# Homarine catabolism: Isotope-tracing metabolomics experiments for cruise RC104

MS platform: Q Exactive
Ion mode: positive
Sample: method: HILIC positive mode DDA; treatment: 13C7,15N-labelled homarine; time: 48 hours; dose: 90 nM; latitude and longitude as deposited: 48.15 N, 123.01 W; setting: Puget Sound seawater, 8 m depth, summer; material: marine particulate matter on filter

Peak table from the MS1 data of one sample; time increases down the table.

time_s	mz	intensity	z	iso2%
8	83.0558	1.5e4	-	-
74	647.4581	9.2e3	-	-
74	564.4288	8.9e3	-	-
75	568.2959	4.9e4	1	-
83	460.2684	5.8e4	1	-
86	415.2108	6.2e4	1	-
86	362.2683	6.2e4	-	-
86	381.2029	1.7e4	-	-
86	367.2839	1.5e4	-	-
86	346.2735	1.2e4	-	-
87	327.2310	3.5e4	-	-
87	271.2263	2.1e4	-	-
89	376.2476	8.2e4	1	-
89	318.2422	6.6e4	-	-
89	684.3431	4.2e4	-	-
89	213.1635	4.1e4	-	-
89	316.2841	2.2e4	-	-
89	358.2945	2.2e4	-	-
89	239.1791	1.8e4	-	-
90	359.2209	5.8e4	-	-
90	285.1454	3.1e4	-	-
90	436.2686	3.0e4	-	-
90	286.2372	2.7e4	-	-
90	279.1739	2.6e4	-	-
90	237.1634	2.6e4	-	-
90	209.1323	2.5e4	-	-
90	225.1634	2.3e4	-	-
90	283.2052	2.2e4	-	-
90	189.0908	2.1e4	-	-
90	303.2312	1.8e4	-	-
91	355.1873	8.5e4	1	-
91	157.1010	8.4e4	-	-
91	290.2109	7.4e4	1	-
91	189.1271	7.1e4	-	-
91	292.2265	5.7e4	-	-
91	161.1323	5.5e4	-	-
91	243.1826	5.5e4	2	-
91	297.2056	5.4e4	-	-
91	223.2053	5.2e4	-	-
91	155.0853	4.7e4	-	-
91	322.2007	4.4e4	-	-
91	438.2844	4.4e4	-	-
91	217.1584	4.3e4	-	-
91	436.2536	4.2e4	-	-
91	399.2135	3.9e4	-	-
91	340.2556	3.9e4	-	-
91	332.1932	3.8e4	-	-
91	253.1583	3.8e4	-	-
91	319.2262	3.4e4	-	-
91	384.3102	3.3e4	-	-
91	181.1009	3.3e4	-	-
91	209.1534	3.2e4	-	-
91	279.1950	3.0e4	-	-
91	223.1478	2.7e4	-	-
91	285.2056	2.6e4	-	-
91	342.2633	2.5e4	-	-
91	332.2213	2.2e4	-	-
91	225.1270	1.9e4	-	-
91	103.0545	1.9e4	-	-
91	167.0853	1.8e4	-	-
91	363.2715	1.7e4	-	-
93	177.1272	8.9e4	-	-
93	337.2367	8.5e4	1	-
93	175.1115	8.5e4	-	-
93	149.0960	8.5e4	-	-
93	135.0803	8.0e4	-	-
93	128.0620	6.7e4	-	-
93	394.2065	6.5e4	-	-
93	173.1323	6.5e4	-	-
93	191.1064	6.3e4	-	-
93	141.0697	6.1e4	-	-
93	169.1010	5.9e4	-	-
93	201.1272	5.8e4	-	-
93	383.2186	5.5e4	-	-
93	281.1895	5.4e4	-	-
93	93.0703	5.2e4	-	-
93	257.1895	4.8e4	-	-
93	392.2425	4.7e4	-	-
93	199.1479	4.6e4	-	-
93	586.3063	4.3e4	-	-
93	107.0494	4.2e4	-	-
93	298.1880	4.0e4	-	-
93	323.1999	3.7e4	-	-
93	420.2737	3.5e4	-	-
93	323.2211	3.1e4	-	-
93	179.1428	3.0e4	-	-
93	473.2640	2.8e4	-	-
93	391.2584	2.7e4	-	-
93	203.1428	2.6e4	-	-
93	149.1323	2.3e4	-	-
93	411.2564	2.2e4	-	-
93	303.1949	1.8e4	-	-
93	321.2167	1.7e4	-	-
93	106.0654	1.6e4	-	-
93	348.2164	1.5e4	-	-
94	143.0854	8.6e4	-	-
94	329.1717	7.0e4	-	-
94	227.1427	6.9e4	-	-
94	229.1584	6.7e4	-	-
94	280.1749	6.7e4	-	-
94	277.1794	5.3e4	-	-
94	137.0960	4.7e4	-	-
94	199.1115	4.6e4	-	-
94	264.1954	4.1e4	-	-
94	201.1635	3.5e4	-	-
94	81.0704	3.4e4	-	-
94	371.1823	3.3e4	-	-
94	408.2374	3.2e4	-	-
94	261.1846	3.0e4	-	-
94	322.2452	2.9e4	-	-
94	350.2038	2.9e4	-	-
94	450.2329	2.9e4	-	-
94	163.0752	2.8e4	-	-
94	422.2379	2.6e4	-	-
94	295.2263	1.9e4	-	-
94	301.1793	1.9e4	-	-
94	392.1909	1.7e4	-	-
95	109.0650	8.6e4	-	-
95	307.2262	8.2e4	1	94
95	147.1166	6.6e4	-	-
95	268.1983	5.4e4	-	-
95	410.2013	5.2e4	-	-
95	185.1323	5.0e4	-	-
95	432.2045	4.3e4	-	-
95	211.1479	4.2e4	-	-
95	295.1899	4.1e4	-	-
95	243.1740	3.9e4	-	-
95	338.1955	3.8e4	-	-
95	229.1220	3.6e4	-	-
95	187.1479	3.4e4	-	-
95	382.2944	3.4e4	-	-
95	133.0646	3.0e4	-	-
95	336.2243	2.7e4	-	-
95	326.2530	2.4e4	-	-
95	364.2111	2.3e4	-	-
95	360.2527	2.1e4	-	-
97	320.1699	9.3e4	-	-
97	410.2531	8.9e4	-	-
97	171.1165	7.8e4	-	-
97	207.1377	6.2e4	-	-
97	241.1583	5.3e4	-	-
97	183.1166	5.2e4	-	-
97	285.1844	4.2e4	-	-
97	98.9845	3.7e4	-	-
97	265.1429	3.6e4	-	-
97	135.1167	3.5e4	-	-
97	323.1845	3.4e4	-	-
97	317.2018	3.3e4	-	-
97	295.1533	3.3e4	-	-
97	272.1852	3.2e4	-	-
97	509.2696	3.1e4	-	-
97	221.1169	2.9e4	-	-
97	401.2291	2.9e4	-	-
97	159.0802	2.7e4	-	-
97	358.2582	2.5e4	-	-
97	306.2058	2.4e4	-	-
97	514.2853	2.3e4	-	-
97	239.1638	2.1e4	-	-
97	132.0888	2.0e4	-	-
97	372.3012	1.9e4	-	-
98	219.1377	9.2e4	-	-
98	223.1326	7.9e4	-	-
98	433.2063	6.8e4	-	-
98	193.1221	6.8e4	-	-
98	115.0544	6.8e4	-	-
98	107.0858	6.5e4	-	-
98	123.0805	6.4e4	-	-
98	424.2171	6.1e4	-	-
98	187.1115	5.3e4	-	-
98	121.0649	5.1e4	-	-
98	262.1645	4.7e4	-	-
98	153.0908	4.6e4	-	-
98	294.1906	4.5e4	-	-
98	95.0495	4.5e4	-	-
98	243.1376	4.4e4	-	-
98	283.1899	4.3e4	-	-
98	213.1271	4.1e4	-	-
98	177.0908	4.1e4	-	-
98	235.1689	4.1e4	-	-
98	203.1064	4.0e4	-	-
98	269.1532	4.0e4	-	-
98	181.1221	3.8e4	-	-
98	195.1378	3.5e4	-	-
98	452.2484	3.4e4	-	-
98	321.1690	3.4e4	-	-
98	235.1326	3.4e4	-	-
98	251.1638	3.2e4	-	-
98	279.1433	3.2e4	-	-
98	282.2059	3.2e4	-	-
98	384.2949	3.2e4	-	-
98	151.1116	3.0e4	-	-
98	332.2789	2.7e4	-	-
98	125.0961	2.7e4	-	-
98	289.2157	2.7e4	-	-
98	345.1669	2.6e4	-	-
98	185.0959	2.6e4	-	-
98	123.1168	2.6e4	-	-
98	310.2008	2.2e4	-	-
98	132.0807	2.0e4	-	-
98	83.0496	1.9e4	-	-
